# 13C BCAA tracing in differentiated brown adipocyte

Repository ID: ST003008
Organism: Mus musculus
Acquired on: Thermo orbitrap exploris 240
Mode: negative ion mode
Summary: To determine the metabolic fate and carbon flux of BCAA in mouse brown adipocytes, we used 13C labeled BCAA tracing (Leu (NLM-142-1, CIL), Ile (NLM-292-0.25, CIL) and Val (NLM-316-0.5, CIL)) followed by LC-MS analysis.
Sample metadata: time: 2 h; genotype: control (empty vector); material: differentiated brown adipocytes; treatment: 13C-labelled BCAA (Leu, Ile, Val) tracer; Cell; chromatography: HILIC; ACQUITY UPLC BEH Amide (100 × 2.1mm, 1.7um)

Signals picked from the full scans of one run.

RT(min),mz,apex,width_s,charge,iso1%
3.92,157.9082,1.6e5,4,-,-
3.92,474.0760,1.5e5,9,-,-
3.92,257.0435,1.4e5,7,-,-
3.92,172.0210,1.3e5,3,-,-
3.92,385.1381,1.2e5,3,-,-
3.92,171.8319,1.2e5,5,-,-
3.92,171.8887,1.1e5,5,-,-
3.92,326.0400,1.0e5,3,-,-
3.92,412.1572,9.6e4,8,-,-
3.92,259.0401,9.4e4,5,-,-
3.92,197.8080,9.3e4,6,-,-
3.92,566.3469,9.3e4,6,-,-
3.92,208.9347,8.8e4,3,-,-
3.92,323.0227,8.2e4,3,-,-
3.92,388.1067,7.7e4,3,-,-
3.92,261.0552,7.3e4,6,-,-
3.94,530.3023,5.5e5,3,1,23
3.94,557.3212,4.8e5,3,1,26
3.94,176.0387,3.4e5,3,-,-
3.94,192.0303,1.1e5,13,-,-
3.95,500.2785,1.1e5,3,-,-
3.97,552.3311,8.7e5,3,1,28
3.97,155.0018,5.8e5,14,1,4
3.97,480.3097,4.2e5,4,1,25
3.97,555.3056,1.7e5,3,-,-
3.97,202.0729,1.6e5,17,-,-
3.97,342.1303,1.4e5,7,-,-
3.97,528.2866,1.1e5,4,1,37
3.98,540.3311,4.3e5,4,1,26
3.98,190.0544,2.0e5,3,-,-
3.98,543.3055,9.5e4,2,-,-
3.98,177.9993,7.1e4,18,-,-
3.99,478.2941,6.7e5,4,1,27
3.99,116.0071,6.0e5,16,-,-
3.99,466.2940,2.3e5,4,1,26
3.99,540.3672,7.9e4,3,-,-
4.01,122.0726,4.0e5,5,-,-
4.01,117.0558,2.2e5,4,-,-
4.01,526.3154,1.1e5,4,-,-
4.02,117.0104,3.5e5,17,1,11
4.02,464.2784,1.4e5,4,-,-
4.02,202.0739,1.2e5,13,-,-
4.04,452.2783,8.1e5,4,1,21
4.04,197.0430,6.4e5,19,-,-
4.04,133.0507,1.1e5,6,-,-
4.05,450.2627,8.2e5,3,1,21
4.05,103.0311,3.3e5,13,-,-
4.05,485.0920,2.5e5,5,1,21
4.05,535.2406,7.7e4,3,-,-
4.06,224.0678,1.9e5,13,1,13
4.06,104.0345,1.8e5,4,-,-
4.06,179.0381,1.0e5,37,-,-
4.06,438.2627,9.6e4,3,-,-
4.08,172.9579,1.5e5,28,-,-
4.08,438.2990,1.2e5,3,-,-
4.09,102.0278,1.7e5,32,-,-
4.09,223.0824,1.0e5,7,-,-
4.11,325.0891,6.5e5,8,1,12
4.11,298.0701,2.1e5,8,1,16
4.11,195.9331,7.1e4,25,-,-
4.12,225.9267,1.8e5,12,-,-
4.15,151.0262,7.7e5,4,-,-
4.15,214.0219,1.4e5,4,-,-
4.16,110.9758,6.2e5,3,-,-
4.16,80.9652,4.8e5,3,-,-
4.18,165.9428,2.2e5,3,-,-
4.18,195.9534,2.1e5,3,-,-
4.18,226.0834,2.0e5,5,1,14
4.18,244.9408,1.6e5,3,-,-
4.18,258.0555,1.1e5,12,1,18
4.18,286.1047,1.1e5,5,-,-
4.18,321.0513,9.7e4,6,-,-
4.18,144.0303,9.3e4,5,-,-
4.18,174.9925,8.0e4,21,-,-
4.19,190.8594,9.8e4,29,-,-
4.20,217.0031,7.1e5,33,-,-
4.20,206.9746,7.5e4,35,-,-
4.23,186.1136,8.0e4,4,-,-
4.25,176.9811,9.7e4,25,-,-
4.26,155.0018,5.6e5,15,-,-
4.26,182.9301,4.3e5,10,-,-
4.26,488.0917,2.1e5,6,1,23
4.26,184.9273,1.7e5,8,-,-
4.26,163.8403,1.3e5,11,-,-
4.26,155.9111,1.0e5,7,-,-
4.26,157.9082,9.6e4,3,-,-
4.27,272.0349,9.6e4,6,-,-
4.27,261.0748,9.2e4,6,-,-
4.29,285.1193,9.7e4,6,-,-
4.29,122.0725,7.7e4,4,-,-
4.30,330.0694,2.5e5,5,1,12
4.30,303.0504,2.0e5,5,1,12
4.30,349.0762,1.0e5,5,-,-
4.30,236.9924,8.5e4,26,-,-
4.30,325.0324,8.0e4,5,-,-
4.30,352.0507,7.1e4,5,-,-
4.32,201.0256,7.7e5,38,-,-
4.32,132.0294,7.5e4,12,-,-
4.34,117.0104,2.3e5,12,-,-
4.34,204.0000,7.1e4,27,-,-
4.36,283.0288,1.1e5,21,-,-
4.36,219.9776,9.5e4,26,-,-
4.36,299.0065,8.8e4,22,-,-
4.37,190.0371,5.5e5,16,-,-
4.37,155.0018,5.2e5,9,-,-
4.40,189.0576,4.9e5,3,-,-
4.40,203.0879,2.9e5,8,-,-
4.41,288.9862,2.8e5,5,-,-
4.41,190.0522,2.5e5,3,-,-
4.41,180.0595,2.0e5,3,-,-
4.41,216.9902,1.7e5,4,-,-
4.41,243.9682,1.7e5,5,-,-
4.41,189.9712,1.3e5,5,-,-
4.41,192.9983,1.0e5,4,-,-
4.41,185.0124,9.4e4,6,-,-
4.41,270.9755,8.5e4,7,-,-
4.41,222.0123,8.1e4,4,-,-
4.41,135.0272,7.4e4,6,-,-
4.41,263.0443,7.3e4,7,-,-
4.43,203.0743,9.5e5,5,-,-
4.43,203.0857,7.1e5,4,-,-
4.43,203.0867,6.5e5,4,-,-
4.43,291.0575,4.5e5,5,-,-
4.43,71.0139,4.2e5,10,-,-
4.43,307.0351,3.4e5,6,-,-
4.43,261.0468,3.4e5,8,-,-
4.43,115.0207,3.1e5,7,-,-
4.43,217.0120,3.0e5,6,-,-
4.43,277.0244,2.9e5,8,-,-
4.43,787.2841,1.8e5,4,-,-
4.43,293.0337,1.7e5,3,-,-
4.43,114.0243,1.5e5,4,-,-
4.43,433.1440,1.1e5,4,-,-
4.43,222.0443,7.6e4,5,-,-
4.43,398.1233,7.1e4,9,-,-
4.43,177.9572,7.1e4,7,-,-
4.43,287.9897,7.0e4,6,-,-
4.44,171.0275,5.8e5,9,1,10
4.44,512.3360,2.4e5,4,-,-
4.44,174.0021,1.8e5,9,-,-
4.44,293.0552,9.2e4,4,-,-
4.44,114.0197,8.8e4,41,-,-
4.44,149.9946,8.1e4,7,-,-
4.46,101.0244,7.9e5,9,-,-
4.46,189.0576,6.3e5,4,1,7
4.46,247.0138,2.8e5,13,-,-
4.46,155.0099,2.1e5,4,-,-
4.46,188.0613,1.5e5,9,-,-
4.46,202.0933,1.5e5,8,-,-
4.47,111.0200,4.1e5,9,-,-
4.47,167.8360,7.9e4,3,-,-
4.49,119.0350,3.6e5,58,-,-
4.49,224.0791,1.1e5,9,-,-
4.50,213.0516,7.6e4,13,-,-
4.50,179.9556,7.5e4,36,-,-
4.51,231.0362,2.3e5,16,1,12
4.54,134.0473,8.7e5,6,-,-
4.54,119.9470,2.8e5,4,-,-
4.54,189.9711,1.7e5,5,-,-
4.54,165.9816,1.5e5,5,-,-
4.54,244.0262,1.4e5,5,-,-
4.54,127.0014,9.1e4,4,-,-
4.54,176.0023,7.8e4,6,-,-
4.55,216.9902,2.8e5,6,-,-
4.55,214.0156,2.4e5,7,-,-
4.55,274.0243,1.2e5,8,-,-
4.55,290.0019,1.0e5,7,-,-
4.55,287.0144,9.5e4,4,-,-
4.55,266.0897,9.5e4,4,-,-
4.58,98.0248,5.5e5,15,-,-
4.58,155.0018,5.3e5,7,1,6
4.58,284.0625,4.0e5,7,1,9
4.58,257.0435,1.8e5,7,-,-
4.58,189.0405,1.1e5,3,-,-
4.58,259.0404,7.2e4,6,-,-
4.60,111.0201,4.5e5,12,-,-
4.61,167.0488,8.4e4,5,-,-
4.62,205.0710,1.4e5,3,-,-
4.64,101.0244,8.2e5,20,-,-
4.64,76.0396,3.4e5,3,-,-
4.64,106.0502,1.4e5,3,-,-
4.64,179.0381,1.2e5,13,-,-
4.64,273.0665,8.5e4,5,-,-
4.64,104.0435,8.1e4,5,-,-
4.65,190.0371,3.4e5,30,-,-
4.67,526.1656,3.5e5,8,1,29
4.67,202.0737,1.6e5,6,-,-
4.67,251.0746,1.0e5,16,-,-
4.67,170.8333,8.0e4,22,-,-
4.68,155.0018,5.3e5,6,-,-
4.68,599.3212,1.0e5,5,1,30
4.68,129.0306,7.0e4,41,-,-
4.69,597.3052,2.3e5,5,1,31
4.72,111.0201,4.4e5,14,-,-
4.72,242.0784,2.5e5,4,1,9
4.74,571.2897,8.4e4,4,1,37
4.75,243.0623,2.1e5,5,1,12
4.75,192.9586,1.1e5,16,-,-
4.75,176.9811,9.6e4,13,1,15
4.76,569.2737,1.0e5,4,1,27
